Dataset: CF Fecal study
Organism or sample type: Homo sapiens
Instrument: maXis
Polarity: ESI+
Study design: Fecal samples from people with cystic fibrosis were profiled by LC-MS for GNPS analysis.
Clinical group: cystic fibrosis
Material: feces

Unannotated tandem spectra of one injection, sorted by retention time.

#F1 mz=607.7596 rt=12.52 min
{102.072 : 0.304 / 124.085 : 0.366 / 133.092 : 0.644 / 146.071 : 1.000 / 146.098 : 0.182 / 149.103 : 0.939 / 150.105 : 0.186 / 175.105 : 0.172 / 177.120 : 0.640 / 221.149 : 0.203 / 249.125 : 0.677 / 250.130 : 0.209 / 265.178 : 0.236 / 293.152 : 0.807 / 305.886 : 0.182 / 364.911 : 0.163 / 393.931 : 0.209 / 450.284 : 0.214 / 455.954 : 0.263 / 511.326 : 0.682 / 511.660 : 0.445 / 511.995 : 0.292 / 512.325 : 0.162 / 513.313 : 0.162 / 513.417 : 0.415 / 514.417 : 0.175 / 557.448 : 0.309 / 576.388 : 0.251 / 600.093 : 0.397 / 600.430 : 0.758 / 600.764 : 0.364 / 601.742 : 0.169 / 602.082 : 0.200 / 605.772 : 0.623 / 606.110 : 0.557 / 607.758 : 0.378}

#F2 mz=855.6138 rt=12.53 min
{99.049 : 0.027 / 102.070 : 0.022 / 113.065 : 0.020 / 117.096 : 0.029 / 124.086 : 0.028 / 131.076 : 0.023 / 133.092 : 0.266 / 134.096 : 0.024 / 145.056 : 0.035 / 146.072 : 0.022 / 146.100 : 0.033 / 149.103 : 0.151 / 155.105 : 0.069 / 168.115 : 0.028 / 175.104 : 0.048 / 177.120 : 0.268 / 178.123 : 0.027 / 190.129 : 0.022 / 199.135 : 0.059 / 221.148 : 0.135 / 233.113 : 0.024 / 243.161 : 0.029 / 247.107 : 0.021 / 249.124 : 0.118 / 265.177 : 0.028 / 273.124 : 0.021 / 293.152 : 0.115 / 309.203 : 0.021 / 413.397 : 0.021 / 513.419 : 0.164 / 514.423 : 0.054 / 557.447 : 0.182 / 558.450 : 0.082 / 559.452 : 0.024 / 847.608 : 0.025 / 855.615 : 1.000}

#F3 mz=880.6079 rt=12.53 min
{113.064 : 0.021 / 124.085 : 0.028 / 131.076 : 0.031 / 133.092 : 0.295 / 144.083 : 0.028 / 145.056 : 0.027 / 146.099 : 0.022 / 149.103 : 0.188 / 155.105 : 0.063 / 163.119 : 0.025 / 166.097 : 0.034 / 168.114 : 0.021 / 175.105 : 0.036 / 177.120 : 0.247 / 199.134 : 0.061 / 221.148 : 0.112 / 233.112 : 0.026 / 243.162 : 0.028 / 249.124 : 0.093 / 265.178 : 0.033 / 279.135 : 0.027 / 279.225 : 0.030 / 293.152 : 0.106 / 309.205 : 0.020 / 353.233 : 0.022 / 513.418 : 0.194 / 514.421 : 0.057 / 557.447 : 0.259 / 558.449 : 0.120 / 559.451 : 0.021 / 869.116 : 0.029 / 869.616 : 0.033 / 877.633 : 1.000 / 878.134 : 0.930 / 878.635 : 0.823 / 880.610 : 0.172}

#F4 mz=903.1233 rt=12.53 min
{117.096 : 0.020 / 124.086 : 0.022 / 131.075 : 0.024 / 133.092 : 0.224 / 144.082 : 0.022 / 145.056 : 0.031 / 149.103 : 0.125 / 155.105 : 0.053 / 166.096 : 0.027 / 175.105 : 0.036 / 177.120 : 0.216 / 178.122 : 0.021 / 199.134 : 0.045 / 219.133 : 0.020 / 221.148 : 0.080 / 233.113 : 0.023 / 243.162 : 0.025 / 249.124 : 0.073 / 265.177 : 0.030 / 273.124 : 0.022 / 279.135 : 0.023 / 279.225 : 0.030 / 293.152 : 0.084 / 309.205 : 0.025 / 353.232 : 0.021 / 513.417 : 0.164 / 514.421 : 0.071 / 557.444 : 0.227 / 558.450 : 0.114 / 559.450 : 0.026 / 891.624 : 0.020 / 899.644 : 0.754 / 900.146 : 1.000 / 900.647 : 0.697 / 901.148 : 0.316 / 903.122 : 0.093}

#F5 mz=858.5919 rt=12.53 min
{124.086 : 0.023 / 133.092 : 0.201 / 134.096 : 0.021 / 144.084 : 0.019 / 145.055 : 0.018 / 146.098 : 0.020 / 149.103 : 0.124 / 155.106 : 0.058 / 166.096 : 0.026 / 175.103 : 0.025 / 177.120 : 0.182 / 178.122 : 0.020 / 199.133 : 0.043 / 221.148 : 0.070 / 233.113 : 0.015 / 247.108 : 0.018 / 249.123 : 0.061 / 273.122 : 0.019 / 279.135 : 0.018 / 279.225 : 0.027 / 293.151 : 0.068 / 294.153 : 0.015 / 309.203 : 0.018 / 397.264 : 0.016 / 513.419 : 0.125 / 514.421 : 0.047 / 557.446 : 0.167 / 558.450 : 0.068 / 559.451 : 0.017 / 847.092 : 0.033 / 847.599 : 0.032 / 848.104 : 0.025 / 855.617 : 1.000 / 856.117 : 0.922 / 856.619 : 0.595 / 858.595 : 0.104}

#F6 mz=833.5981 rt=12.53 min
{111.123 : 0.036 / 117.097 : 0.056 / 124.086 : 0.037 / 131.076 : 0.047 / 133.091 : 0.445 / 144.080 : 0.039 / 146.072 : 0.039 / 146.099 : 0.087 / 149.103 : 0.182 / 150.109 : 0.054 / 155.106 : 0.091 / 163.120 : 0.078 / 175.102 : 0.056 / 177.120 : 0.311 / 179.113 : 0.039 / 190.123 : 0.035 / 199.134 : 0.136 / 219.134 : 0.040 / 221.148 : 0.168 / 247.108 : 0.037 / 249.124 : 0.119 / 259.131 : 0.059 / 273.120 : 0.044 / 279.227 : 0.036 / 293.149 : 0.161 / 413.388 : 0.036 / 443.300 : 0.036 / 513.417 : 0.146 / 514.420 : 0.082 / 557.444 : 0.274 / 558.448 : 0.120 / 559.458 : 0.036 / 609.889 : 0.042 / 825.584 : 0.062 / 826.096 : 0.040 / 833.598 : 1.000}

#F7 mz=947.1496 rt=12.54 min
{113.065 : 0.051 / 131.075 : 0.068 / 133.092 : 0.476 / 145.056 : 0.084 / 146.100 : 0.070 / 149.103 : 0.172 / 155.106 : 0.100 / 168.113 : 0.085 / 175.104 : 0.056 / 177.120 : 0.411 / 188.113 : 0.062 / 199.138 : 0.076 / 219.132 : 0.053 / 221.149 : 0.234 / 233.112 : 0.054 / 243.163 : 0.067 / 245.160 : 0.060 / 249.122 : 0.198 / 265.176 : 0.073 / 293.153 : 0.142 / 309.203 : 0.062 / 353.233 : 0.073 / 513.413 : 0.255 / 514.418 : 0.123 / 515.422 : 0.058 / 557.445 : 0.488 / 558.452 : 0.201 / 559.452 : 0.077 / 882.588 : 0.111 / 883.584 : 0.062 / 935.146 : 0.052 / 943.668 : 0.709 / 944.172 : 1.000 / 944.676 : 0.629 / 945.172 : 0.384 / 947.158 : 0.173}

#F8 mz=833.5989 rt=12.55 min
{99.048 : 0.023 / 113.065 : 0.025 / 124.085 : 0.022 / 131.076 : 0.036 / 133.092 : 0.230 / 134.095 : 0.022 / 144.082 : 0.022 / 145.057 : 0.025 / 146.070 : 0.021 / 149.102 : 0.167 / 150.107 : 0.020 / 155.105 : 0.066 / 163.119 : 0.029 / 166.096 : 0.024 / 175.106 : 0.029 / 177.120 : 0.262 / 178.123 : 0.020 / 199.135 : 0.038 / 221.148 : 0.073 / 233.112 : 0.028 / 247.106 : 0.019 / 249.124 : 0.079 / 265.174 : 0.024 / 279.226 : 0.021 / 293.151 : 0.099 / 294.155 : 0.025 / 413.398 : 0.018 / 439.416 : 0.019 / 513.419 : 0.135 / 514.421 : 0.054 / 557.443 : 0.158 / 558.448 : 0.066 / 825.087 : 0.034 / 825.584 : 0.023 / 826.089 : 0.019 / 833.600 : 1.000}

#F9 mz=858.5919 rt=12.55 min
{113.065 : 0.023 / 124.086 : 0.022 / 131.077 : 0.025 / 133.092 : 0.283 / 144.082 : 0.024 / 145.056 : 0.032 / 146.099 : 0.029 / 149.103 : 0.210 / 155.106 : 0.062 / 163.119 : 0.022 / 166.097 : 0.030 / 175.104 : 0.034 / 177.120 : 0.256 / 188.110 : 0.026 / 199.133 : 0.044 / 221.148 : 0.097 / 233.112 : 0.027 / 247.107 : 0.033 / 249.123 : 0.102 / 265.177 : 0.029 / 279.136 : 0.023 / 293.152 : 0.118 / 309.204 : 0.022 / 413.397 : 0.025 / 439.411 : 0.025 / 513.418 : 0.180 / 514.421 : 0.083 / 557.446 : 0.222 / 558.449 : 0.102 / 559.450 : 0.028 / 847.098 : 0.036 / 847.605 : 0.034 / 855.616 : 1.000 / 856.117 : 0.997 / 856.619 : 0.856 / 858.593 : 0.186}

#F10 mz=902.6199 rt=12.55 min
{117.096 : 0.021 / 131.076 : 0.027 / 133.092 : 0.227 / 144.082 : 0.030 / 145.056 : 0.023 / 146.098 : 0.030 / 149.103 : 0.109 / 155.105 : 0.066 / 163.118 : 0.023 / 166.098 : 0.024 / 168.115 : 0.020 / 175.104 : 0.030 / 177.120 : 0.205 / 199.133 : 0.075 / 221.148 : 0.076 / 233.111 : 0.024 / 243.161 : 0.025 / 247.105 : 0.023 / 249.123 : 0.085 / 250.124 : 0.025 / 265.176 : 0.034 / 279.136 : 0.025 / 279.224 : 0.030 / 293.151 : 0.079 / 309.206 : 0.020 / 353.235 : 0.022 / 397.260 : 0.022 / 513.417 : 0.145 / 514.418 : 0.049 / 557.445 : 0.220 / 558.448 : 0.089 / 559.450 : 0.023 / 899.642 : 1.000 / 900.145 : 0.915 / 900.645 : 0.688 / 902.620 : 0.139}

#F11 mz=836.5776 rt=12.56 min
{99.048 : 0.022 / 124.086 : 0.019 / 133.092 : 0.264 / 144.083 : 0.033 / 145.055 : 0.026 / 146.099 : 0.022 / 149.103 : 0.158 / 150.106 : 0.020 / 155.105 : 0.062 / 163.118 : 0.030 / 168.113 : 0.021 / 175.103 : 0.021 / 177.120 : 0.193 / 199.133 : 0.033 / 219.132 : 0.019 / 221.148 : 0.070 / 233.113 : 0.020 / 247.107 : 0.025 / 249.123 : 0.074 / 265.176 : 0.021 / 273.124 : 0.022 / 279.134 : 0.020 / 279.224 : 0.022 / 293.152 : 0.109 / 513.417 : 0.121 / 514.418 : 0.049 / 557.445 : 0.185 / 558.447 : 0.057 / 559.453 : 0.021 / 825.085 : 0.032 / 825.585 : 0.038 / 826.087 : 0.022 / 833.600 : 1.000 / 834.102 : 0.982 / 834.604 : 0.597 / 836.578 : 0.158}

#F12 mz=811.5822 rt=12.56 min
{99.047 : 0.068 / 113.062 : 0.040 / 124.085 : 0.035 / 133.092 : 0.271 / 146.070 : 0.034 / 146.098 : 0.032 / 149.103 : 0.165 / 150.107 : 0.032 / 155.105 : 0.085 / 166.096 : 0.058 / 175.103 : 0.032 / 177.119 : 0.284 / 189.083 : 0.036 / 199.133 : 0.062 / 215.102 : 0.032 / 220.132 : 0.033 / 221.146 : 0.097 / 247.104 : 0.062 / 249.123 : 0.155 / 250.125 : 0.036 / 265.174 : 0.046 / 279.134 : 0.054 / 293.150 : 0.169 / 309.206 : 0.044 / 317.152 : 0.035 / 513.415 : 0.134 / 514.418 : 0.041 / 557.445 : 0.209 / 558.451 : 0.088 / 559.436 : 0.037 / 587.878 : 0.033 / 803.058 : 0.064 / 803.569 : 0.038 / 804.065 : 0.036 / 804.575 : 0.034 / 811.585 : 1.000}

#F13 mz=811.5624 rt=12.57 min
{99.047 : 0.019 / 102.070 : 0.022 / 113.062 : 0.026 / 124.083 : 0.027 / 131.072 : 0.027 / 133.089 : 0.255 / 134.092 : 0.027 / 145.052 : 0.025 / 146.095 : 0.024 / 149.099 : 0.184 / 155.101 : 0.057 / 163.114 : 0.026 / 166.091 : 0.022 / 175.100 : 0.028 / 177.115 : 0.214 / 199.128 : 0.071 / 221.142 : 0.097 / 243.153 : 0.027 / 247.100 : 0.030 / 249.116 : 0.106 / 250.120 : 0.020 / 265.167 : 0.020 / 273.116 : 0.020 / 279.127 : 0.019 / 293.143 : 0.108 / 294.149 : 0.033 / 413.384 : 0.020 / 513.403 : 0.114 / 514.407 : 0.065 / 557.431 : 0.140 / 558.431 : 0.069 / 587.856 : 0.020 / 803.049 : 0.040 / 803.549 : 0.033 / 804.059 : 0.023 / 811.565 : 1.000}

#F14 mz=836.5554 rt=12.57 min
{99.046 : 0.025 / 102.069 : 0.021 / 124.082 : 0.032 / 131.073 : 0.024 / 133.089 : 0.315 / 134.092 : 0.031 / 144.079 : 0.023 / 145.052 : 0.024 / 146.096 : 0.035 / 149.098 : 0.215 / 150.102 : 0.022 / 155.101 : 0.059 / 166.092 : 0.027 / 168.108 : 0.024 / 175.099 : 0.044 / 177.115 : 0.248 / 199.128 : 0.047 / 221.142 : 0.077 / 233.106 : 0.025 / 247.101 : 0.027 / 249.117 : 0.130 / 265.168 : 0.024 / 293.144 : 0.144 / 294.148 : 0.023 / 513.403 : 0.175 / 514.407 : 0.079 / 557.431 : 0.254 / 558.434 : 0.101 / 559.434 : 0.022 / 825.061 : 0.050 / 825.563 : 0.042 / 826.063 : 0.027 / 833.580 : 0.972 / 834.082 : 1.000 / 834.583 : 0.792 / 836.557 : 0.180}

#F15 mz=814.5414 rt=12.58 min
{99.047 : 0.029 / 131.072 : 0.019 / 133.089 : 0.263 / 134.091 : 0.018 / 144.079 : 0.024 / 145.051 : 0.018 / 146.066 : 0.024 / 146.095 : 0.024 / 149.098 : 0.157 / 150.103 : 0.023 / 155.101 : 0.071 / 166.092 : 0.029 / 175.100 : 0.033 / 177.115 : 0.189 / 199.128 : 0.047 / 221.141 : 0.076 / 243.156 : 0.020 / 247.101 : 0.024 / 249.116 : 0.119 / 250.120 : 0.019 / 265.170 : 0.020 / 279.129 : 0.022 / 293.144 : 0.087 / 294.148 : 0.026 / 513.402 : 0.112 / 514.408 : 0.052 / 557.429 : 0.152 / 558.432 : 0.072 / 559.439 : 0.022 / 803.046 : 0.040 / 803.549 : 0.033 / 804.051 : 0.023 / 811.564 : 0.807 / 812.065 : 1.000 / 812.568 : 0.485 / 814.540 : 0.146}

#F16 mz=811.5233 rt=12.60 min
{99.041 : 0.040 / 113.056 : 0.025 / 124.076 : 0.035 / 131.065 : 0.032 / 133.082 : 0.300 / 134.085 : 0.022 / 145.045 : 0.037 / 146.088 : 0.034 / 149.091 : 0.312 / 150.094 : 0.025 / 155.093 : 0.103 / 163.106 : 0.033 / 175.091 : 0.042 / 177.106 : 0.319 / 199.119 : 0.074 / 219.116 : 0.027 / 221.130 : 0.113 / 233.094 : 0.037 / 247.087 : 0.029 / 249.104 : 0.166 / 250.106 : 0.031 / 265.155 : 0.040 / 273.102 : 0.027 / 279.204 : 0.026 / 293.130 : 0.165 / 294.132 : 0.027 / 309.180 : 0.024 / 413.364 : 0.024 / 513.378 : 0.211 / 514.381 : 0.067 / 557.403 : 0.271 / 558.405 : 0.081 / 803.005 : 0.054 / 803.508 : 0.055 / 804.008 : 0.027 / 811.524 : 1.000}

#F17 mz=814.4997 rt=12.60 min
{99.041 : 0.029 / 102.063 : 0.022 / 124.076 : 0.032 / 133.082 : 0.292 / 144.071 : 0.025 / 145.045 : 0.027 / 146.088 : 0.022 / 149.091 : 0.235 / 150.094 : 0.024 / 155.093 : 0.071 / 163.106 : 0.023 / 166.083 : 0.022 / 175.091 : 0.039 / 177.106 : 0.226 / 199.118 : 0.037 / 221.131 : 0.086 / 233.094 : 0.026 / 247.088 : 0.027 / 249.104 : 0.106 / 265.156 : 0.025 / 279.112 : 0.028 / 293.128 : 0.121 / 294.132 : 0.023 / 309.179 : 0.022 / 513.378 : 0.174 / 514.380 : 0.062 / 557.402 : 0.200 / 558.405 : 0.075 / 587.824 : 0.026 / 803.008 : 0.061 / 803.509 : 0.064 / 804.013 : 0.036 / 811.524 : 0.970 / 812.027 : 1.000 / 812.527 : 0.819 / 814.501 : 0.187}

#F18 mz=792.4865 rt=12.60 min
{99.041 : 0.017 / 113.055 : 0.024 / 133.082 : 0.149 / 144.070 : 0.023 / 145.044 : 0.018 / 149.092 : 0.157 / 150.094 : 0.021 / 155.092 : 0.057 / 163.107 : 0.025 / 166.086 : 0.025 / 175.091 : 0.021 / 177.106 : 0.170 / 188.097 : 0.018 / 199.117 : 0.035 / 221.129 : 0.059 / 247.087 : 0.022 / 249.104 : 0.075 / 250.109 : 0.019 / 265.155 : 0.023 / 279.114 : 0.031 / 293.128 : 0.099 / 294.129 : 0.026 / 309.180 : 0.017 / 353.210 : 0.015 / 513.376 : 0.086 / 514.378 : 0.051 / 557.401 : 0.117 / 558.405 : 0.050 / 559.408 : 0.018 / 780.996 : 0.050 / 781.497 : 0.051 / 781.996 : 0.026 / 789.509 : 0.707 / 790.011 : 1.000 / 790.512 : 0.464 / 792.488 : 0.122}

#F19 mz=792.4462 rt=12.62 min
{99.036 : 0.036 / 102.057 : 0.020 / 124.069 : 0.031 / 131.059 : 0.026 / 133.075 : 0.293 / 134.078 : 0.022 / 145.037 : 0.026 / 146.080 : 0.026 / 149.084 : 0.245 / 150.086 : 0.028 / 155.085 : 0.066 / 175.082 : 0.033 / 177.097 : 0.204 / 199.107 : 0.044 / 221.119 : 0.078 / 247.075 : 0.037 / 249.091 : 0.120 / 250.095 : 0.021 / 279.098 : 0.019 / 293.113 : 0.145 / 294.116 : 0.023 / 309.164 : 0.019 / 413.341 : 0.020 / 513.351 : 0.142 / 514.351 : 0.048 / 557.373 : 0.192 / 558.376 : 0.085 / 559.379 : 0.022 / 565.781 : 0.028 / 780.956 : 0.077 / 781.457 : 0.086 / 781.959 : 0.047 / 789.469 : 0.959 / 789.972 : 1.000 / 790.472 : 0.780 / 792.446 : 0.191}

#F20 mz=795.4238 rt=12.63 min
{99.035 : 0.035 / 133.075 : 0.101 / 144.064 : 0.141 / 149.084 : 0.277 / 163.096 : 0.035 / 165.077 : 0.027 / 166.075 : 0.180 / 177.097 : 0.137 / 178.098 : 0.026 / 188.085 : 0.105 / 210.098 : 0.042 / 221.117 : 0.068 / 247.077 : 0.030 / 249.091 : 0.118 / 289.111 : 0.034 / 293.112 : 0.139 / 294.119 : 0.046 / 413.339 : 0.030 / 513.352 : 0.115 / 514.353 : 0.090 / 515.351 : 0.044 / 557.372 : 0.131 / 558.370 : 0.075 / 782.960 : 0.037 / 783.438 : 0.029 / 783.933 : 0.044 / 784.427 : 0.025 / 787.371 : 0.026 / 789.379 : 0.038 / 790.968 : 0.122 / 791.475 : 0.163 / 791.946 : 1.000 / 792.447 : 1.000 / 792.948 : 0.757 / 793.447 : 0.290 / 795.422 : 0.430}

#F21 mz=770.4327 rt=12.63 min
{99.036 : 0.025 / 102.058 : 0.018 / 113.050 : 0.018 / 124.069 : 0.018 / 133.074 : 0.239 / 144.064 : 0.033 / 145.036 : 0.020 / 146.081 : 0.021 / 149.083 : 0.169 / 150.085 : 0.025 / 155.085 : 0.043 / 165.075 : 0.022 / 166.076 : 0.020 / 175.081 : 0.024 / 177.097 : 0.130 / 199.107 : 0.031 / 221.119 : 0.062 / 247.074 : 0.018 / 249.090 : 0.093 / 250.092 : 0.023 / 265.140 : 0.026 / 279.095 : 0.024 / 293.113 : 0.132 / 294.116 : 0.033 / 513.349 : 0.086 / 514.351 : 0.041 / 543.771 : 0.025 / 557.372 : 0.098 / 558.373 : 0.041 / 758.942 : 0.057 / 759.445 : 0.054 / 759.947 : 0.051 / 767.457 : 0.672 / 767.959 : 1.000 / 768.459 : 0.468 / 770.435 : 0.133}

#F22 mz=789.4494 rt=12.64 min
{99.033 : 0.040 / 102.056 : 0.029 / 113.048 : 0.030 / 124.066 : 0.055 / 131.056 : 0.043 / 133.072 : 0.439 / 144.060 : 0.029 / 145.034 : 0.044 / 146.077 : 0.046 / 149.080 : 0.381 / 150.083 : 0.036 / 155.081 : 0.114 / 163.093 : 0.048 / 175.078 : 0.049 / 177.093 : 0.355 / 199.102 : 0.060 / 219.098 : 0.032 / 221.114 : 0.140 / 233.077 : 0.030 / 243.124 : 0.029 / 247.068 : 0.063 / 249.085 : 0.204 / 250.088 : 0.030 / 265.135 : 0.032 / 279.091 : 0.047 / 279.182 : 0.028 / 293.106 : 0.246 / 294.109 : 0.033 / 513.337 : 0.218 / 514.339 : 0.070 / 557.359 : 0.332 / 558.362 : 0.110 / 780.935 : 0.076 / 781.435 : 0.079 / 781.937 : 0.054 / 789.449 : 1.000}

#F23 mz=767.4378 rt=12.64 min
{99.033 : 0.031 / 102.055 : 0.021 / 113.046 : 0.025 / 124.066 : 0.035 / 131.055 : 0.018 / 133.071 : 0.321 / 145.033 : 0.031 / 146.046 : 0.020 / 146.078 : 0.028 / 149.080 : 0.235 / 150.082 : 0.025 / 155.082 : 0.058 / 163.093 : 0.028 / 175.077 : 0.022 / 177.092 : 0.201 / 199.103 : 0.034 / 219.097 : 0.021 / 221.113 : 0.080 / 233.075 : 0.018 / 247.068 : 0.027 / 249.084 : 0.135 / 250.088 : 0.023 / 265.135 : 0.020 / 279.091 : 0.023 / 293.106 : 0.131 / 294.109 : 0.021 / 513.337 : 0.117 / 514.341 : 0.050 / 543.755 : 0.025 / 557.358 : 0.160 / 558.361 : 0.058 / 559.365 : 0.017 / 758.923 : 0.076 / 759.425 : 0.088 / 759.928 : 0.039 / 767.439 : 1.000}

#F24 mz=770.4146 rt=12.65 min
{99.034 : 0.027 / 124.067 : 0.030 / 131.055 : 0.023 / 133.071 : 0.236 / 144.059 : 0.028 / 145.032 : 0.025 / 149.079 : 0.244 / 150.082 : 0.031 / 155.081 : 0.055 / 163.093 : 0.029 / 165.072 : 0.023 / 166.071 : 0.026 / 175.077 : 0.038 / 177.092 : 0.186 / 199.102 : 0.030 / 221.113 : 0.062 / 247.069 : 0.032 / 249.084 : 0.130 / 250.088 : 0.022 / 265.136 : 0.023 / 293.105 : 0.122 / 294.109 : 0.032 / 309.156 : 0.020 / 513.336 : 0.129 / 514.339 : 0.048 / 557.357 : 0.134 / 558.362 : 0.060 / 559.365 : 0.023 / 758.925 : 0.076 / 759.425 : 0.092 / 759.927 : 0.048 / 760.421 : 0.019 / 767.438 : 0.905 / 767.940 : 1.000 / 768.441 : 0.759 / 770.414 : 0.153}

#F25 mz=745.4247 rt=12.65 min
{99.032 : 0.030 / 102.056 : 0.033 / 124.066 : 0.058 / 133.070 : 0.168 / 145.033 : 0.036 / 146.076 : 0.027 / 149.079 : 0.250 / 150.083 : 0.022 / 155.081 : 0.071 / 163.094 : 0.046 / 166.072 : 0.029 / 168.088 : 0.032 / 175.077 : 0.041 / 177.091 : 0.184 / 178.096 : 0.022 / 179.085 : 0.024 / 199.101 : 0.060 / 221.112 : 0.046 / 247.065 : 0.052 / 249.084 : 0.163 / 250.089 : 0.022 / 279.092 : 0.027 / 293.106 : 0.139 / 412.235 : 0.052 / 413.332 : 0.029 / 513.332 : 0.086 / 514.338 : 0.067 / 521.744 : 0.028 / 522.253 : 0.034 / 557.357 : 0.131 / 558.357 : 0.048 / 559.364 : 0.022 / 736.916 : 0.109 / 737.415 : 0.095 / 737.917 : 0.081 / 745.424 : 1.000}

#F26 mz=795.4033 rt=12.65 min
{99.032 : 0.056 / 133.070 : 0.083 / 134.076 : 0.032 / 144.060 : 0.130 / 149.079 : 0.225 / 150.081 : 0.039 / 163.091 : 0.034 / 166.071 : 0.144 / 175.078 : 0.029 / 177.091 : 0.076 / 188.079 : 0.098 / 210.092 : 0.045 / 221.113 : 0.049 / 232.101 : 0.029 / 249.083 : 0.109 / 250.086 : 0.026 / 293.106 : 0.120 / 294.107 : 0.035 / 513.335 : 0.078 / 514.339 : 0.043 / 557.358 : 0.116 / 558.361 : 0.054 / 559.359 : 0.031 / 657.296 : 0.027 / 782.940 : 0.035 / 783.418 : 0.049 / 783.909 : 0.056 / 789.356 : 0.041 / 790.446 : 0.028 / 790.953 : 0.082 / 791.451 : 0.120 / 791.926 : 0.917 / 792.425 : 1.000 / 792.927 : 0.589 / 793.429 : 0.269 / 795.404 : 0.305}

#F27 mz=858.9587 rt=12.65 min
{131.056 : 0.028 / 133.070 : 0.256 / 134.073 : 0.028 / 145.033 : 0.036 / 146.074 : 0.033 / 149.079 : 0.170 / 150.084 : 0.031 / 155.081 : 0.101 / 166.071 : 0.040 / 175.076 : 0.033 / 177.093 : 0.184 / 178.097 : 0.034 / 188.080 : 0.038 / 199.102 : 0.053 / 221.112 : 0.046 / 233.076 : 0.028 / 243.121 : 0.034 / 249.081 : 0.084 / 279.180 : 0.041 / 293.105 : 0.074 / 294.109 : 0.040 / 309.155 : 0.038 / 513.335 : 0.164 / 514.342 : 0.068 / 557.356 : 0.235 / 558.359 : 0.090 / 794.401 : 0.083 / 794.910 : 0.039 / 795.405 : 0.033 / 847.466 : 0.059 / 847.960 : 0.028 / 855.479 : 0.687 / 855.981 : 1.000 / 856.481 : 0.618 / 856.979 : 0.350 / 858.956 : 0.098}

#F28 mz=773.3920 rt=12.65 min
{99.032 : 0.052 / 133.070 : 0.092 / 144.059 : 0.155 / 145.031 : 0.026 / 149.079 : 0.191 / 163.093 : 0.031 / 166.071 : 0.103 / 177.091 : 0.113 / 178.092 : 0.029 / 188.081 : 0.084 / 210.093 : 0.037 / 221.110 : 0.042 / 249.082 : 0.106 / 250.086 : 0.040 / 293.105 : 0.089 / 294.106 : 0.029 / 513.335 : 0.115 / 514.339 : 0.062 / 557.359 : 0.099 / 558.353 : 0.066 / 559.366 : 0.030 / 609.228 : 0.026 / 653.244 : 0.030 / 701.319 : 0.041 / 745.338 : 0.057 / 761.402 : 0.050 / 761.900 : 0.042 / 762.411 : 0.034 / 768.437 : 0.025 / 768.938 : 0.080 / 769.445 : 0.172 / 769.915 : 1.000 / 770.415 : 0.850 / 770.915 : 0.674 / 771.416 : 0.250 / 773.393 : 0.323}

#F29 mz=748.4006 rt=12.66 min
{99.034 : 0.018 / 102.055 : 0.018 / 124.066 : 0.027 / 133.071 : 0.190 / 144.059 : 0.018 / 145.033 : 0.024 / 146.075 : 0.030 / 149.079 : 0.175 / 150.082 : 0.035 / 155.081 : 0.055 / 163.093 : 0.019 / 165.074 : 0.016 / 175.078 : 0.032 / 177.092 : 0.144 / 178.094 : 0.017 / 199.101 : 0.039 / 221.112 : 0.045 / 247.067 : 0.017 / 249.085 : 0.086 / 279.181 : 0.016 / 293.105 : 0.086 / 294.108 : 0.032 / 513.337 : 0.077 / 514.338 : 0.036 / 521.747 : 0.029 / 522.249 : 0.032 / 557.356 : 0.104 / 558.361 : 0.043 / 736.910 : 0.081 / 737.414 : 0.071 / 737.914 : 0.033 / 738.417 : 0.021 / 745.426 : 0.586 / 745.928 : 1.000 / 746.429 : 0.487 / 748.404 : 0.123}

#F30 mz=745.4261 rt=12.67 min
{99.033 : 0.035 / 102.056 : 0.023 / 113.046 : 0.022 / 124.066 : 0.027 / 131.056 : 0.019 / 133.071 : 0.257 / 134.075 : 0.017 / 144.060 : 0.017 / 145.033 : 0.030 / 146.076 : 0.028 / 149.080 : 0.197 / 150.082 : 0.027 / 155.081 : 0.063 / 163.094 : 0.024 / 165.071 : 0.018 / 168.086 : 0.017 / 175.078 : 0.026 / 177.092 : 0.187 / 199.102 : 0.024 / 221.113 : 0.049 / 233.075 : 0.015 / 247.069 : 0.025 / 249.086 : 0.104 / 250.087 : 0.020 / 265.134 : 0.024 / 293.106 : 0.138 / 294.108 : 0.021 / 513.337 : 0.093 / 514.341 : 0.035 / 521.746 : 0.025 / 557.359 : 0.086 / 558.361 : 0.042 / 736.913 : 0.099 / 737.415 : 0.065 / 737.913 : 0.035 / 745.428 : 1.000}
